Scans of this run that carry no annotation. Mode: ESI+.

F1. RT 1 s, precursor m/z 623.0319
• 269.9381 (6)
• 329.9588 (8)
• 331.9541 (16)
• 351.9597 (7)
• 353.9502 (5)
• 393.9683 (16)
• 395.9692 (5)
• 413.9763 (13)
• 415.9746 (14)
• 455.9872 (11)
• 457.9858 (6)
• 475.9943 (11)
• 477.9887 (35)
• 478.9875 (5)
• 540.0063 (87)
• 541.0092 (8)
• 558.0154 (37)
• 623.0325 (100)

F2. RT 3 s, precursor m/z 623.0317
• 289.9431 (8)
• 331.9519 (8)
• 349.9677 (4)
• 351.9568 (5)
• 353.9540 (6)
• 373.9654 (5)
• 393.9724 (20)
• 413.9759 (15)
• 415.9733 (11)
• 455.9876 (17)
• 457.9810 (5)
• 475.9942 (18)
• 477.9890 (36)
• 478.9944 (5)
• 540.0074 (93)
• 541.0099 (13)
• 558.0176 (32)
• 623.0316 (100)

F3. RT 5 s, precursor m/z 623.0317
• 125.9895 (4)
• 289.9438 (9)
• 331.9543 (7)
• 333.9475 (4)
• 351.9636 (7)
• 373.9725 (4)
• 393.9689 (12)
• 413.9774 (8)
• 415.9749 (15)
• 455.9891 (13)
• 457.9810 (7)
• 475.9923 (19)
• 477.9891 (31)
• 540.0075 (84)
• 541.0073 (8)
• 558.0186 (30)
• 623.0333 (100)

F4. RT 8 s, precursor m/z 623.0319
• 274.9338 (4)
• 287.9457 (4)
• 289.9434 (8)
• 331.9558 (8)
• 333.9480 (5)
• 351.9574 (6)
• 393.9699 (17)
• 395.9662 (4)
• 413.9768 (11)
• 415.9743 (11)
• 455.9874 (12)
• 457.9800 (6)
• 475.9935 (18)
• 477.9889 (40)
• 540.0056 (83)
• 541.0057 (10)
• 558.0173 (31)
• 623.0316 (100)

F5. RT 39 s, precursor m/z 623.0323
• 125.9899 (4)
• 204.9715 (4)
• 289.9425 (6)
• 331.9502 (7)
• 351.9604 (4)
• 353.9552 (4)
• 393.9738 (14)
• 413.9754 (11)
• 415.9709 (11)
• 416.9768 (4)
• 455.9824 (12)
• 475.9979 (17)
• 477.9915 (18)
• 540.0059 (78)
• 541.0074 (9)
• 558.0149 (30)
• 623.0306 (100)

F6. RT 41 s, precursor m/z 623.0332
• 287.9503 (5)
• 290.9280 (6)
• 291.9409 (4)
• 329.9588 (4)
• 331.9538 (6)
• 351.9623 (7)
• 353.9546 (4)
• 393.9720 (19)
• 413.9769 (10)
• 415.9702 (10)
• 455.9862 (19)
• 457.9801 (5)
• 475.9935 (18)
• 477.9886 (32)
• 540.0054 (89)
• 541.0036 (6)
• 558.0144 (33)
• 623.0315 (100)

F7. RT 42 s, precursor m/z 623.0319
• 289.9434 (6)
• 331.9549 (8)
• 333.9467 (5)
• 351.9595 (6)
• 371.9676 (4)
• 393.9674 (18)
• 413.9776 (9)
• 415.9724 (10)
• 416.9552 (5)
• 455.9877 (16)
• 457.9833 (4)
• 475.9936 (10)
• 477.9871 (22)
• 478.9926 (4)
• 540.0069 (84)
• 541.0043 (8)
• 558.0139 (25)
• 623.0327 (100)

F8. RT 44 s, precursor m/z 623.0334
• 287.9456 (6)
• 289.9492 (6)
• 290.9274 (5)
• 311.9521 (6)
• 331.9559 (9)
• 353.9552 (5)
• 393.9693 (17)
• 413.9744 (14)
• 415.9732 (10)
• 455.9878 (14)
• 457.9877 (5)
• 475.9926 (16)
• 477.9877 (34)
• 540.0061 (90)
• 541.0111 (12)
• 558.0151 (31)
• 559.0140 (5)
• 623.0316 (100)

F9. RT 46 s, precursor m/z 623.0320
• 289.9446 (6)
• 331.9513 (11)
• 351.9579 (7)
• 353.9549 (5)
• 393.9682 (12)
• 395.9721 (5)
• 413.9758 (6)
• 415.9749 (9)
• 455.9842 (13)
• 457.9829 (8)
• 475.9975 (11)
• 477.9861 (26)
• 478.9883 (4)
• 540.0059 (74)
• 541.0046 (11)
• 558.0195 (21)
• 623.0321 (100)

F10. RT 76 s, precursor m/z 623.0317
• 289.9432 (6)
• 331.9558 (4)
• 373.9651 (6)
• 393.9698 (16)
• 413.9751 (10)
• 415.9727 (7)
• 455.9901 (12)
• 457.9794 (5)
• 475.9941 (19)
• 477.9904 (26)
• 478.9892 (4)
• 540.0068 (77)
• 541.0102 (8)
• 558.0143 (24)
• 559.0118 (4)
• 623.0330 (100)

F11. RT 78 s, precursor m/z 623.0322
• 331.9514 (7)
• 351.9587 (9)
• 393.9677 (10)
• 395.9693 (4)
• 413.9738 (12)
• 415.9700 (7)
• 455.9883 (8)
• 475.9935 (15)
• 477.9906 (29)
• 540.0063 (72)
• 541.0115 (8)
• 558.0156 (26)
• 623.0336 (100)

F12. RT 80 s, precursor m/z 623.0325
• 247.9320 (6)
• 287.9455 (4)
• 289.9435 (4)
• 331.9515 (9)
• 333.9454 (4)
• 351.9563 (6)
• 353.9549 (7)
• 393.9704 (14)
• 413.9782 (10)
• 415.9771 (9)
• 455.9893 (12)
• 457.9790 (4)
• 475.9921 (11)
• 477.9906 (26)
• 540.0048 (84)
• 541.0074 (12)
• 558.0167 (24)
• 623.0311 (100)

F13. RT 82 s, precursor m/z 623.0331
• 289.9423 (4)
• 309.9526 (5)
• 331.9523 (5)
• 351.9597 (9)
• 373.9657 (4)
• 393.9721 (16)
• 413.9799 (9)
• 415.9747 (7)
• 455.9841 (14)
• 457.9897 (4)
• 475.9931 (13)
• 477.9916 (33)
• 495.9947 (5)
• 540.0069 (76)
• 541.0080 (9)
• 558.0150 (30)
• 602.0251 (4)
• 623.0312 (100)

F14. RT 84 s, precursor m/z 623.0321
• 287.9467 (4)
• 289.9457 (5)
• 329.9577 (5)
• 331.9518 (12)
• 351.9646 (7)
• 393.9691 (14)
• 395.9690 (4)
• 413.9771 (9)
• 415.9732 (11)
• 455.9903 (13)
• 457.9857 (5)
• 475.9946 (19)
• 477.9918 (28)
• 540.0063 (74)
• 541.0075 (5)
• 558.0148 (25)
• 602.0242 (4)
• 623.0335 (100)

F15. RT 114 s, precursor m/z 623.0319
• 269.9364 (6)
• 289.9454 (5)
• 290.9250 (5)
• 309.9523 (5)
• 331.9539 (8)
• 351.9622 (6)
• 393.9716 (14)
• 413.9726 (6)
• 415.9689 (12)
• 455.9872 (13)
• 457.9783 (6)
• 475.9935 (19)
• 477.9884 (32)
• 478.9916 (5)
• 540.0057 (83)
• 541.0016 (8)
• 558.0172 (22)
• 623.0311 (100)

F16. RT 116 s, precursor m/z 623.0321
• 269.9324 (5)
• 287.9495 (4)
• 329.9518 (4)
• 331.9543 (10)
• 351.9617 (6)
• 353.9568 (4)
• 393.9711 (19)
• 413.9800 (9)
• 415.9700 (9)
• 455.9860 (16)
• 457.9849 (6)
• 475.9920 (21)
• 477.9898 (22)
• 540.0048 (81)
• 541.0091 (14)
• 558.0152 (27)
• 602.0181 (5)
• 623.0323 (100)

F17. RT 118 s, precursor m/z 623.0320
• 289.9438 (6)
• 311.9484 (4)
• 331.9574 (8)
• 351.9585 (7)
• 353.9527 (4)
• 393.9696 (17)
• 395.9663 (4)
• 413.9772 (9)
• 415.9728 (8)
• 455.9872 (13)
• 457.9772 (6)
• 475.9920 (23)
• 477.9873 (39)
• 478.9875 (4)
• 540.0059 (88)
• 541.0107 (8)
• 558.0189 (27)
• 623.0312 (100)

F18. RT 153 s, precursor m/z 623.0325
• 247.9320 (5)
• 289.9433 (5)
• 291.9420 (6)
• 331.9556 (5)
• 333.9400 (4)
• 351.9606 (4)
• 353.9525 (5)
• 393.9713 (18)
• 413.9745 (15)
• 415.9737 (11)
• 455.9858 (12)
• 457.9818 (8)
• 475.9945 (17)
• 477.9872 (23)
• 540.0046 (82)
• 541.0059 (6)
• 558.0156 (26)
• 623.0292 (100)

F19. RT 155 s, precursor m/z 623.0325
• 269.9385 (6)
• 274.9288 (4)
• 289.9406 (5)
• 331.9590 (10)
• 351.9581 (7)
• 393.9728 (22)
• 413.9754 (13)
• 415.9713 (14)
• 455.9835 (18)
• 457.9856 (6)
• 475.9907 (20)
• 477.9902 (28)
• 478.9839 (8)
• 540.0040 (88)
• 541.0032 (12)
• 558.0151 (33)
• 559.0264 (5)
• 623.0319 (100)

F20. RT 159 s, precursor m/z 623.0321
• 269.9342 (4)
• 289.9417 (5)
• 331.9542 (8)
• 352.9399 (4)
• 373.9657 (4)
• 393.9691 (15)
• 395.9683 (5)
• 413.9808 (15)
• 415.9726 (11)
• 455.9869 (17)
• 457.9832 (6)
• 475.9922 (19)
• 477.9870 (27)
• 540.0063 (83)
• 541.0100 (5)
• 558.0159 (29)
• 559.0204 (5)
• 623.0320 (100)

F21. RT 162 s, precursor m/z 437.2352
• 207.0954 (3)
• 209.0784 (7)
• 251.1233 (4)
• 253.1048 (4)
• 253.1429 (13)
• 267.1176 (7)
• 437.2356 (100)

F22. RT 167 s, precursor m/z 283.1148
• 92.0496 (81)
• 108.0438 (100)
• 110.0591 (11)
• 130.0153 (16)
• 143.1165 (6)
• 156.0113 (93)
• 157.0144 (4)

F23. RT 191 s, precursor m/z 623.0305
• 287.9487 (5)
• 289.9447 (6)
• 331.9546 (15)
• 333.9486 (6)
• 351.9591 (8)
• 391.9774 (6)
• 393.9728 (21)
• 413.9759 (20)
• 415.9711 (9)
• 455.9865 (14)
• 457.9788 (5)
• 475.9936 (26)
• 477.9881 (41)
• 478.9895 (9)
• 540.0060 (89)
• 541.0101 (14)
• 558.0157 (34)
• 623.0317 (100)

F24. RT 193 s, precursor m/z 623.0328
• 289.9448 (7)
• 331.9556 (12)
• 351.9649 (7)
• 353.9577 (5)
• 373.9658 (6)
• 393.9700 (21)
• 395.9691 (5)
• 413.9751 (10)
• 415.9712 (12)
• 455.9882 (20)
• 475.9903 (19)
• 477.9880 (25)
• 478.9924 (6)
• 540.0074 (89)
• 541.0148 (10)
• 558.0161 (23)
• 559.0145 (6)
• 623.0339 (100)

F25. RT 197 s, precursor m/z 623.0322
• 289.9422 (6)
• 331.9540 (15)
• 353.9554 (4)
• 381.1895 (5)
• 393.9686 (14)
• 395.9710 (6)
• 413.9794 (11)
• 415.9709 (12)
• 455.9862 (20)
• 456.9929 (4)
• 457.9807 (5)
• 475.9923 (17)
• 477.9896 (34)
• 540.0073 (90)
• 541.0092 (8)
• 558.0166 (32)
• 623.0325 (100)

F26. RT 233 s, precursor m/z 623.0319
• 123.0414 (7)
• 123.0800 (5)
• 289.9446 (8)
• 311.1471 (7)
• 331.9532 (6)
• 352.9456 (6)
• 353.9489 (8)
• 393.9746 (18)
• 413.9764 (11)
• 415.9713 (9)
• 455.9857 (12)
• 475.9940 (12)
• 477.9901 (27)
• 478.9926 (9)
• 540.0076 (89)
• 541.0044 (9)
• 558.0144 (33)
• 623.0304 (100)

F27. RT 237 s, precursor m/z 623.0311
• 197.0737 (7)
• 211.0942 (6)
• 237.1081 (6)
• 289.9409 (7)
• 291.9359 (6)
• 341.1587 (6)
• 351.9608 (9)
• 393.9703 (17)
• 413.9750 (9)
• 415.9706 (16)
• 455.9853 (14)
• 457.9875 (6)
• 475.9928 (19)
• 477.9876 (29)
• 540.0057 (83)
• 541.0093 (9)
• 558.0157 (30)
• 623.0314 (100)

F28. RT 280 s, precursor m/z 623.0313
• 123.0427 (12)
• 123.0798 (6)
• 137.0570 (8)
• 249.1443 (6)
• 267.1202 (7)
• 331.9545 (7)
• 351.9690 (5)
• 393.9729 (15)
• 413.9755 (9)
• 415.9724 (7)
• 455.9884 (18)
• 475.9975 (19)
• 477.9879 (28)
• 478.9913 (6)
• 540.0049 (82)
• 541.0094 (7)
• 558.0190 (19)
• 623.0332 (100)

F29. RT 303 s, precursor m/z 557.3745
• 123.0396 (11)
• 125.0185 (6)
• 137.0560 (8)
• 181.0836 (7)
• 193.0841 (5)
• 195.0980 (10)
• 207.1011 (5)
• 221.1152 (5)
• 235.1309 (6)
• 237.1103 (9)
• 253.1042 (6)
• 253.1406 (5)
• 265.1447 (5)
• 295.1159 (5)
• 295.1562 (6)
• 297.1306 (5)
• 307.1571 (5)
• 557.3750 (100)

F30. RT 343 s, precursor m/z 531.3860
• 123.0400 (7)
• 123.0801 (7)
• 137.0575 (5)
• 151.0740 (3)
• 164.0838 (3)
• 179.0660 (3)
• 181.0824 (4)
• 193.0835 (3)
• 195.1004 (4)
• 197.0799 (8)
• 209.0791 (4)
• 211.0918 (4)
• 237.1109 (4)
• 253.1054 (3)
• 255.1222 (5)
• 267.1202 (4)
• 277.1091 (5)
• 531.3872 (100)

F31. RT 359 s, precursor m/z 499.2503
• 121.0615 (56)
• 121.1010 (62)
• 123.0398 (100)
• 123.0787 (59)
• 137.0567 (62)
• 179.1030 (59)
• 181.0853 (63)
• 193.0824 (51)
• 195.1018 (48)
• 197.0776 (49)
• 209.0742 (59)
• 223.0907 (47)
• 235.1298 (60)
• 237.1113 (82)
• 251.1251 (63)
• 255.1230 (83)
• 295.1528 (62)
• 499.2496 (43)

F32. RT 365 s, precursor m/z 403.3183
• 95.0452 (4)
• 109.1045 (6)
• 115.0749 (5)
• 121.0615 (7)
• 123.0402 (7)
• 123.0796 (11)
• 137.0956 (6)
• 163.0795 (4)
• 169.0850 (5)
• 181.0896 (4)
• 182.0860 (4)
• 191.0687 (4)
• 193.0806 (5)
• 195.0979 (7)
• 197.0756 (8)
• 255.1200 (9)
• 401.3085 (6)
• 403.3211 (100)

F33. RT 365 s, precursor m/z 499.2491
• 99.0445 (32)
• 123.0391 (44)
• 123.0787 (28)
• 137.0570 (51)
• 139.0725 (41)
• 165.0500 (30)
• 165.0906 (50)
• 179.1058 (41)
• 181.0828 (63)
• 183.0614 (32)
• 209.0755 (30)
• 223.0947 (39)
• 237.1100 (100)
• 251.1273 (42)
• 253.1079 (33)
• 255.1192 (42)
• 295.1500 (39)
• 497.2372 (35)

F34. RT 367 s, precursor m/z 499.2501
• 121.0599 (25)
• 123.0402 (100)
• 123.0785 (29)
• 137.0562 (39)
• 165.0509 (25)
• 165.0891 (27)
• 177.0885 (27)
• 181.0830 (73)
• 193.0852 (42)
• 195.1018 (28)
• 197.0798 (48)
• 235.1281 (39)
• 237.1099 (35)
• 251.1222 (32)
• 253.1056 (36)
• 255.1194 (41)
• 283.1117 (26)
• 295.1540 (35)

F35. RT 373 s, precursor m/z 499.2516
• 121.0625 (49)
• 123.0411 (100)
• 137.0560 (33)
• 177.0881 (41)
• 181.0833 (60)
• 183.0621 (51)
• 193.0823 (54)
• 195.1010 (60)
• 197.0773 (47)
• 209.0775 (37)
• 237.1087 (46)
• 251.1252 (37)
• 253.1049 (63)
• 255.1217 (72)
• 295.1517 (52)
• 335.2169 (98)
• 369.1901 (33)
• 497.2697 (33)

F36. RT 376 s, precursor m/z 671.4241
• 123.0405 (12)
• 137.0557 (8)
• 179.0669 (6)
• 181.0812 (5)
• 193.0822 (5)
• 197.0773 (7)
• 223.0925 (5)
• 237.1094 (5)
• 255.1201 (11)
• 295.1516 (6)
• 329.1586 (6)
• 360.2131 (48)
• 361.2161 (9)
• 369.1855 (6)
• 407.2412 (52)
• 408.2446 (16)
• 615.3587 (7)
• 671.4231 (100)

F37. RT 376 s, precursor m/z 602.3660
• 228.1376 (9)
• 246.1475 (15)
• 247.0952 (9)
• 256.1314 (7)
• 257.0785 (8)
• 274.1432 (12)
• 275.0909 (10)
• 292.1544 (19)
• 303.1578 (6)
• 329.1567 (7)
• 331.1555 (28)
• 332.1576 (8)
• 349.1660 (7)
• 430.2215 (7)
• 542.3447 (23)
• 543.3433 (7)
• 548.3181 (10)
• 602.3660 (100)

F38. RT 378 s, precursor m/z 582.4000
• 169.0486 (22)
• 202.1208 (17)
• 203.1080 (10)
• 204.1373 (31)
• 230.1171 (76)
• 231.1201 (14)
• 232.1326 (100)
• 233.1357 (16)
• 248.1271 (21)
• 258.1130 (14)
• 260.1296 (11)
• 276.1223 (80)
• 277.1254 (14)
• 278.1363 (11)
• 294.1338 (32)
• 304.1174 (34)
• 322.1281 (57)
• 323.1326 (10)

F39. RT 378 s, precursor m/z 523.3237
• 123.0409 (7)
• 179.0674 (4)
• 207.0646 (3)
• 209.0791 (4)
• 251.1224 (4)
• 465.2452 (12)
• 467.2624 (5)
• 521.3077 (82)
• 523.3236 (100)

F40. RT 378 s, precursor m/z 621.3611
• 123.0403 (44)
• 123.0813 (15)
• 177.0895 (14)
• 181.0820 (20)
• 197.0786 (16)
• 209.0778 (14)
• 211.0952 (20)
• 237.1099 (23)
• 293.1357 (17)
• 329.1529 (25)
• 455.9921 (21)
• 475.9908 (20)
• 477.9908 (29)
• 540.0049 (100)
• 558.0181 (28)
• 619.4219 (29)
• 619.4553 (34)
• 621.3618 (21)

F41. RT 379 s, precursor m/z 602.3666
• 123.0409 (2)
• 137.0557 (1)
• 181.0846 (2)
• 197.0791 (1)
• 209.0786 (2)
• 223.0927 (1)
• 329.1585 (2)
• 353.1754 (2)
• 428.2381 (1)
• 472.2313 (1)
• 490.2410 (2)
• 502.3119 (2)
• 528.2932 (2)
• 543.3766 (2)
• 546.3027 (13)
• 547.3085 (4)
• 548.3145 (3)
• 602.3661 (100)

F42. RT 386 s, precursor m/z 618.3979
• 123.0408 (28)
• 137.0556 (11)
• 165.0539 (8)
• 181.0842 (24)
• 183.0618 (8)
• 197.0778 (12)
• 253.1400 (9)
• 255.1230 (11)
• 267.1198 (10)
• 313.1606 (9)
• 329.1564 (14)
• 393.9687 (9)
• 477.9879 (8)
• 540.0061 (32)
• 560.3231 (17)
• 562.3331 (8)
• 616.3823 (81)
• 618.3965 (100)

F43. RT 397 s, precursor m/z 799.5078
• 123.0405 (8)
• 137.0558 (7)
• 151.0726 (7)
• 181.0818 (3)
• 195.1012 (3)
• 197.0770 (4)
• 237.1080 (6)
• 279.1541 (5)
• 383.1678 (3)
• 399.1974 (3)
• 407.2401 (46)
• 408.2467 (10)
• 488.2992 (39)
• 489.3027 (9)
• 578.3565 (3)
• 663.4078 (11)
• 664.4138 (6)
• 799.5080 (100)

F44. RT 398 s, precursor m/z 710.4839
• 284.1287 (73)
• 285.1302 (23)
• 286.1427 (48)
• 302.1384 (89)
• 304.1548 (20)
• 312.1227 (31)
• 314.1365 (25)
• 330.1328 (100)
• 348.1434 (71)
• 358.1287 (22)
• 358.1996 (20)
• 374.1230 (18)
• 376.1389 (88)
• 377.1415 (22)
• 386.1956 (53)
• 394.1498 (32)
• 404.2061 (23)
• 450.2137 (19)

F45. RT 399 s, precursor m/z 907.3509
• 123.0421 (2)
• 137.0581 (1)
• 164.0808 (1)
• 195.1006 (2)
• 197.0777 (2)
• 209.0757 (2)
• 237.1076 (1)
• 253.1407 (1)
• 255.1163 (2)
• 297.1255 (1)
• 369.1899 (2)
• 485.2350 (1)
• 558.3822 (1)
• 560.3964 (1)
• 563.3588 (3)
• 591.3843 (2)
• 651.4136 (3)
• 907.3494 (100)

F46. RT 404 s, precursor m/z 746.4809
• 688.4047 (4)
• 690.4152 (5)
• 744.4666 (69)
• 746.4811 (100)

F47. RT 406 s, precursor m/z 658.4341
• 215.0693 (5)
• 228.1393 (5)
• 246.1485 (13)
• 274.1440 (12)
• 279.1568 (6)
• 289.1435 (9)
• 292.1545 (21)
• 293.1579 (5)
• 310.1668 (6)
• 317.1387 (6)
• 363.2165 (4)
• 391.2115 (7)
• 486.2815 (10)
• 546.3055 (7)
• 598.4071 (19)
• 599.4119 (8)
• 607.3442 (7)
• 658.4293 (100)

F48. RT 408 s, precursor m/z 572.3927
• 123.0412 (3)
• 202.1226 (9)
• 220.1332 (5)
• 230.1197 (2)
• 248.1279 (19)
• 249.1328 (3)
• 266.1382 (15)
• 267.1396 (3)
• 288.1210 (4)
• 317.1711 (2)
• 348.1395 (3)
• 400.2466 (13)
• 401.2506 (4)
• 460.2672 (19)
• 461.2705 (5)
• 512.3719 (15)
• 513.3776 (5)
• 572.3932 (100)

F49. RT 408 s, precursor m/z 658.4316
• 123.0414 (19)
• 137.0577 (15)
• 181.0845 (9)
• 195.0981 (11)
• 197.0767 (11)
• 209.0785 (13)
• 237.1097 (10)
• 255.1170 (11)
• 267.1181 (9)
• 274.1440 (16)
• 292.1575 (15)
• 295.1525 (13)
• 313.1592 (9)
• 329.1571 (12)
• 486.2785 (14)
• 546.3016 (8)
• 598.4102 (18)
• 658.4282 (100)

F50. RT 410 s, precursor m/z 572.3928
• 123.0411 (51)
• 137.0563 (32)
• 181.0835 (29)
• 193.0841 (18)
• 195.0977 (29)
• 197.0775 (23)
• 209.0773 (26)
• 223.0932 (18)
• 237.1116 (18)
• 248.1277 (20)
• 255.1184 (18)
• 266.1386 (24)
• 313.1632 (15)
• 329.1565 (25)
• 400.2476 (17)
• 460.2705 (21)
• 461.3026 (27)
• 572.3937 (100)

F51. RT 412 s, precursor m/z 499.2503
• 123.0407 (100)
• 137.0583 (33)
• 177.0877 (28)
• 179.0696 (25)
• 179.1039 (24)
• 181.0822 (52)
• 195.1003 (46)
• 197.0780 (42)
• 209.0784 (44)
• 223.0911 (26)
• 237.1095 (43)
• 251.1234 (33)
• 253.1051 (23)
• 255.1208 (54)
• 267.1188 (32)
• 295.1499 (23)
• 311.1472 (24)
• 499.2435 (23)

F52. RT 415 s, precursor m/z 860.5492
• 123.0410 (1)
• 195.0988 (1)
• 197.0777 (1)
• 255.1182 (1)
• 804.4857 (3)
• 805.4899 (1)
• 858.5342 (8)
• 860.5493 (100)

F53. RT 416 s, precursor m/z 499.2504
• 123.0412 (100)
• 137.0574 (29)
• 181.0819 (72)
• 183.0618 (30)
• 193.0818 (30)
• 195.0975 (53)
• 197.0797 (34)
• 209.0776 (62)
• 223.0942 (38)
• 237.1086 (54)
• 251.1259 (46)
• 253.1070 (22)
• 255.1221 (68)
• 267.1162 (28)
• 295.1485 (24)
• 367.1764 (21)
• 369.1928 (21)
• 497.2721 (21)

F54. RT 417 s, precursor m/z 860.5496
• 804.4831 (3)
• 805.4891 (1)
• 858.5338 (16)
• 860.5492 (100)

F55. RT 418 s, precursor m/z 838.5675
• 123.0422 (26)
• 137.0564 (30)
• 181.0835 (26)
• 197.0765 (27)
• 328.1515 (26)
• 338.1382 (59)
• 356.1449 (35)
• 384.1449 (65)
• 402.1551 (100)
• 420.1635 (24)
• 430.1497 (39)
• 440.2043 (23)
• 448.1616 (43)
• 458.2175 (53)
• 459.2192 (29)
• 486.2832 (27)
• 514.2805 (52)
• 588.3505 (23)

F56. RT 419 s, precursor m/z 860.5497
• 123.0409 (3)
• 415.1766 (18)
• 416.1800 (4)
• 471.2372 (14)
• 472.2420 (4)
• 527.3022 (14)
• 528.3048 (4)
• 563.2263 (3)
• 581.2367 (2)
• 675.3578 (3)
• 800.5297 (2)
• 804.4846 (4)
• 858.5333 (59)
• 860.5485 (100)

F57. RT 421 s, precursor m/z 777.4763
• 123.0415 (2)
• 137.0569 (1)
• 193.0844 (1)
• 195.1002 (1)
• 209.0771 (1)
• 237.1101 (1)
• 255.1207 (1)
• 279.1577 (1)
• 295.1188 (1)
• 334.1656 (2)
• 714.4905 (2)
• 715.5002 (1)
• 721.4120 (5)
• 722.4203 (2)
• 723.4266 (3)
• 774.5127 (14)
• 775.5144 (8)
• 777.4758 (100)

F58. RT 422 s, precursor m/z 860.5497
• 123.0403 (28)
• 137.0562 (14)
• 181.0840 (19)
• 193.0819 (18)
• 195.0963 (13)
• 197.0761 (13)
• 209.0775 (11)
• 223.0921 (13)
• 251.1237 (8)
• 253.1051 (11)
• 255.1203 (11)
• 279.1539 (14)
• 295.1536 (9)
• 311.1469 (10)
• 415.1843 (12)
• 443.2220 (8)
• 858.5356 (33)
• 860.5488 (100)

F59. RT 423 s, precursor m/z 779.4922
• 123.0429 (2)
• 137.0570 (2)
• 181.0834 (1)
• 193.0840 (1)
• 195.0996 (2)
• 197.0766 (1)
• 209.0759 (2)
• 237.1136 (2)
• 255.1229 (2)
• 269.1371 (1)
• 295.1195 (2)
• 341.1556 (1)
• 421.2162 (1)
• 723.4305 (4)
• 724.4289 (2)
• 776.5198 (2)
• 777.4761 (13)
• 779.4926 (100)

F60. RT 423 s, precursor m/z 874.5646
• 123.0416 (4)
• 872.5504 (79)
• 874.5641 (100)

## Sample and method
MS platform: impact HD
Sample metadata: run type: blank
Dataset: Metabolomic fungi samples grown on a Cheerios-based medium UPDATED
